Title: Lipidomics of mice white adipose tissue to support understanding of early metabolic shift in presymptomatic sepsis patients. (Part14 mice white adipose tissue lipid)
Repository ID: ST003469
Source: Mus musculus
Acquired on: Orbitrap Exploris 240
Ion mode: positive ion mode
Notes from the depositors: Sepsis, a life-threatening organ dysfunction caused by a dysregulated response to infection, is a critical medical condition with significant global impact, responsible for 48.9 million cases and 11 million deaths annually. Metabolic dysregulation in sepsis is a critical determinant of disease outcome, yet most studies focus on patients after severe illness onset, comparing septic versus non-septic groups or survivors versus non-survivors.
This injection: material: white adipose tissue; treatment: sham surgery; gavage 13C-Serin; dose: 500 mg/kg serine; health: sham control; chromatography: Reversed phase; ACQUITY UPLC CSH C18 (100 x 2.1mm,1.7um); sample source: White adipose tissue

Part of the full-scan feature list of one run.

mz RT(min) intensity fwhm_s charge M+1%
894.276 8.25 1.9e6 9 1 84
708.615 8.25 1.4e6 7 1 56
873.161 8.25 1.2e6 9 - -
770.569 8.27 6.3e6 10 1 48
791.571 8.27 8.2e5 11 - -
686.512 8.28 2.8e6 12 1 45
700.553 8.28 8.1e5 8 - -
831.568 8.29 1.3e6 5 1 34
1165.139 8.29 1.2e6 7 1 95
1164.140 8.29 9.6e5 8 - -
784.511 8.30 8.4e5 10 1 63
776.232 8.32 4.0e6 9 1 68
788.551 8.32 2.5e6 14 1 55
441.431 8.32 2.0e6 7 1 34
830.567 8.32 2.0e6 8 - -
648.497 8.32 1.1e6 7 - -
1492.132 8.32 1.1e6 5 1 84
822.598 8.32 7.9e5 8 - -
806.567 8.33 4.3e6 10 1 53
741.194 8.33 1.4e6 9 - -
554.514 8.33 1.2e6 13 1 35
463.412 8.33 8.8e5 6 1 35
792.551 8.34 1.4e6 11 1 52
742.198 8.34 1.1e6 8 1 75
495.441 8.34 1.1e6 8 - -
822.541 8.34 9.1e5 9 - -
778.232 8.35 2.3e6 9 1 51
1494.088 8.35 1.2e6 8 1 97
1105.171 8.35 8.0e5 6 1 85
423.420 8.36 4.5e6 7 1 34
435.420 8.36 9.7e5 10 1 43
821.619 8.36 8.2e5 6 - -
355.284 8.37 7.7e5 8 1 31
770.509 8.38 2.6e6 8 1 49
243.195 8.38 1.3e6 8 - -
910.217 8.40 2.5e6 7 1 65
1496.043 8.40 1.2e6 6 1 112
526.448 8.40 8.9e5 10 1 47
786.481 8.40 8.2e5 10 1 48
638.536 8.41 5.4e6 10 1 42
622.504 8.41 1.9e6 8 1 52
341.269 8.41 1.3e6 9 - -
325.237 8.41 7.6e5 8 - -
700.234 8.42 2.9e6 8 1 62
792.591 8.43 4.2e6 11 1 51
506.493 8.43 1.2e6 7 1 40
524.504 8.44 1.6e6 7 1 35
456.441 8.44 8.5e5 8 1 37
484.472 8.45 1.2e6 8 1 46
498.488 8.45 9.8e5 7 1 28
440.418 8.46 5.1e6 8 1 17
461.397 8.46 2.9e6 7 1 30
477.371 8.46 9.2e5 8 1 34
483.441 8.47 1.4e6 8 1 38
512.504 8.47 1.3e6 7 1 46
918.607 8.47 9.0e5 9 1 74
913.197 8.47 8.6e5 5 - -
383.352 8.48 1.6e6 9 1 26
638.270 8.52 2.4e6 8 1 58
794.605 8.54 4.0e6 14 1 51
778.538 8.54 1.9e6 8 1 54
834.600 8.55 3.5e6 16 1 54
811.604 8.56 4.1e6 12 - -
814.559 8.57 2.4e6 8 1 54
776.546 8.57 1.3e6 11 1 39
562.483 8.58 1.7e6 7 1 38
361.274 8.58 1.5e6 7 1 24
812.608 8.59 1.2e6 13 1 20
838.560 8.59 8.3e5 10 1 65
774.543 8.60 5.0e6 10 1 52
463.415 8.60 1.5e6 7 1 36
602.478 8.62 4.4e6 9 1 44
629.473 8.62 1.0e6 7 1 37
451.415 8.62 8.4e5 9 1 45
528.462 8.63 3.9e6 9 1 32
511.436 8.63 2.1e6 8 1 33
311.258 8.63 1.6e6 9 1 21
607.433 8.63 9.8e5 12 1 47
628.493 8.63 9.8e5 8 1 22
568.494 8.63 8.4e5 8 1 42
648.496 8.64 6.2e6 9 1 42
534.488 8.65 2.1e6 8 1 38
627.604 8.66 1.4e6 7 1 40
680.583 8.66 1.0e6 8 1 54
612.498 8.67 5.6e6 9 1 44
385.274 8.67 1.0e6 9 1 28
633.426 8.68 1.5e6 7 1 39
617.453 8.68 1.1e6 7 1 42
822.601 8.68 9.1e5 13 1 56
743.578 8.70 5.4e6 27 - -
614.513 8.73 1.5e6 9 1 41
724.528 8.74 5.6e6 10 1 48
954.153 8.74 3.5e6 9 1 88
1010.216 8.74 1.3e6 8 1 84
619.468 8.74 7.7e5 7 - -
701.235 8.75 1.6e6 15 - -
982.184 8.75 8.4e5 7 1 89
549.392 8.77 1.5e6 16 1 38
556.494 8.77 1.4e6 14 1 33
299.222 8.78 3.0e6 9 1 19
704.557 8.78 8.1e5 13 - -
533.418 8.79 3.9e6 17 1 35
700.235 8.79 2.5e6 15 - -
751.547 8.79 2.2e6 13 - -
718.530 8.79 2.0e6 10 1 28
702.236 8.79 1.0e6 13 1 48
736.528 8.79 9.0e5 9 1 57
852.232 8.79 7.5e5 10 1 75
717.526 8.83 5.5e6 10 - -
479.446 8.84 8.0e5 11 - -
482.457 8.85 1.9e6 9 1 34
510.488 8.85 1.2e6 8 - -
487.412 8.85 8.8e5 9 1 36
465.430 8.86 3.0e6 9 1 33
680.619 8.86 1.2e6 9 1 43
524.504 8.86 8.1e5 8 1 36
761.590 8.88 2.2e6 8 1 52
764.603 8.90 1.0e6 15 1 47
594.509 8.91 8.8e5 9 1 32
696.494 8.92 1.5e6 9 1 43
794.606 8.94 5.0e6 14 1 50
766.538 8.96 4.7e6 10 1 53
534.488 8.96 1.5e6 9 1 38
552.462 8.96 1.1e6 23 - -
592.494 8.97 1.4e6 9 1 42
657.449 8.98 1.1e6 10 1 43
1160.232 8.99 1.2e6 12 1 107
558.473 8.99 9.4e5 10 1 39
673.423 8.99 9.1e5 11 1 51
652.494 9.00 5.1e6 11 1 45
906.607 9.00 1.4e6 9 1 52
704.523 9.00 1.4e6 11 1 53
637.481 9.01 1.2e6 8 1 42
1398.032 9.01 1.1e6 7 1 89
742.538 9.02 4.4e6 13 1 52
632.525 9.04 3.4e6 7 1 44
1104.170 9.05 3.8e6 10 1 98
730.574 9.05 2.4e6 12 - -
1448.048 9.06 5.5e6 7 - -
648.521 9.06 1.8e6 8 1 44
762.477 9.06 1.2e6 10 1 48
746.509 9.07 3.4e6 10 1 60
797.619 9.07 1.1e6 9 - -
1449.051 9.09 5.4e6 7 1 48
786.592 9.09 2.3e6 12 - -
706.573 9.09 2.1e6 13 - -
832.583 9.09 1.4e6 10 1 50
982.312 9.09 7.9e5 9 - -
439.415 9.09 7.9e5 9 - -
891.212 9.10 2.0e6 9 1 90
580.530 9.10 1.5e6 9 1 55
463.415 9.10 1.3e6 10 - -
652.550 9.10 1.2e6 11 1 53
928.249 9.11 1.9e6 8 1 61
562.520 9.11 1.4e6 8 - -
602.511 9.11 1.1e6 8 1 45
894.212 9.12 8.5e5 9 1 49
714.250 9.13 8.8e5 8 1 73
707.577 9.13 8.4e5 12 - -
744.589 9.14 6.5e6 14 1 43
465.430 9.14 4.9e6 11 1 33
510.488 9.14 3.0e6 8 1 29
650.535 9.14 1.5e6 9 - -
600.497 9.14 1.3e6 8 1 45
664.552 9.14 7.8e5 10 - -
704.558 9.15 4.3e6 10 1 50
1044.203 9.15 2.2e6 14 1 98
640.494 9.15 1.7e6 14 - -
487.412 9.15 9.7e5 8 1 44
856.583 9.16 1.7e6 10 1 52
780.591 9.16 1.2e6 14 - -
588.499 9.18 1.6e6 10 - -
799.603 9.18 8.1e5 18 - -
538.519 9.19 6.4e6 9 1 40
622.504 9.19 5.9e6 10 1 42
627.459 9.19 1.8e6 8 1 53
554.478 9.19 1.5e6 16 - -
643.434 9.19 1.1e6 8 1 42
678.566 9.19 9.3e5 10 1 49
496.473 9.20 3.4e6 9 1 38
641.497 9.20 7.6e5 14 1 26
524.504 9.21 6.6e6 8 1 39
501.428 9.21 2.9e6 8 1 35
742.574 9.22 5.6e6 10 1 49
837.616 9.22 2.7e6 24 - -
763.546 9.22 1.3e6 12 - -
517.402 9.22 1.1e6 8 1 48
589.502 9.22 7.9e5 8 - -
522.488 9.22 7.7e5 12 - -
792.553 9.23 3.4e6 10 1 53
449.435 9.23 3.4e6 12 1 40
754.538 9.23 2.3e6 10 1 55
467.446 9.23 1.6e6 18 - -
734.636 9.23 1.2e6 10 1 54
822.599 9.23 9.2e5 10 - -
702.567 9.23 8.4e5 8 1 53
772.526 9.24 2.1e6 10 1 54
762.543 9.25 2.7e6 14 - -
592.494 9.25 1.7e6 10 1 40
768.552 9.25 1.2e6 10 1 56
